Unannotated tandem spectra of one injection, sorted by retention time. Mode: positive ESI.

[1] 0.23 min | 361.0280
mz,intensity
96.9214,11
104.9932,5
112.8949,17
114.8924,5
127.0386,9
160.0001,6
177.0255,48
177.0609,4
178.0262,7
185.0426,27
191.0406,12
192.9973,15
203.0526,100
207.0107,5

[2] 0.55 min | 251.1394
mz,intensity
117.0324,9
120.0771,6
135.0424,34
145.0278,24
163.0403,100
164.0406,10
176.0361,5

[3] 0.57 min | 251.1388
mz,intensity
117.0332,10
120.0799,8
135.0438,38
145.0300,13
163.0378,100
164.0390,9
176.0375,4

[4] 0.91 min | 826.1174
mz,intensity
188.0706,26
189.0734,4
203.0519,6
205.0979,15
622.0281,100
623.0342,15
624.0292,2
644.0108,3

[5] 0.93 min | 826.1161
mz,intensity
188.0701,29
203.0522,3
205.0963,16
622.0280,100
623.0309,15
624.0275,2
644.0090,3

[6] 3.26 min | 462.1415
mz,intensity
117.0359,4
124.0384,38
125.0395,4
127.0401,4
145.0292,34
146.0342,5
177.0533,100
178.0542,11
321.1011,7

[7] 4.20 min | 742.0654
mz,intensity
70.0659,4
129.1007,7
157.0990,5
169.1443,8
183.1473,6
185.0913,5
186.1245,6
197.1312,7
211.1425,8
274.1034,5
282.1105,6
300.1178,11
371.1538,8
454.1905,11
472.2038,7
472.2884,100
473.2948,26
484.2464,5
585.2867,7
704.0271,12
704.3650,9
704.7052,8
705.3776,4
740.4595,6
742.0633,20

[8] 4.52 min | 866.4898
mz,intensity
866.4907,100

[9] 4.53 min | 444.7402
mz,intensity
85.0289,6
396.3275,27
397.3285,6
398.3427,100
399.3489,32
444.7351,13

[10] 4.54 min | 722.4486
mz,intensity
133.0848,3
720.4299,3
722.4495,100

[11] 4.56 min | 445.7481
mz,intensity
85.0286,5
129.0546,4
398.3421,100
399.3465,31
400.3480,5
445.7481,87

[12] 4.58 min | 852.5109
mz,intensity
850.4951,3
852.5111,100

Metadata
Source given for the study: food metagenome
MS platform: maXis
Material: White_potato_hash_brown_from_frozen
Method: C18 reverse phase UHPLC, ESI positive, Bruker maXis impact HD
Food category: food_source_plant
Setting: solid material, frozen
Extract: ethanol-water (19:1)
Data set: GFOP - Food - Beverage - Data set 1
Accession: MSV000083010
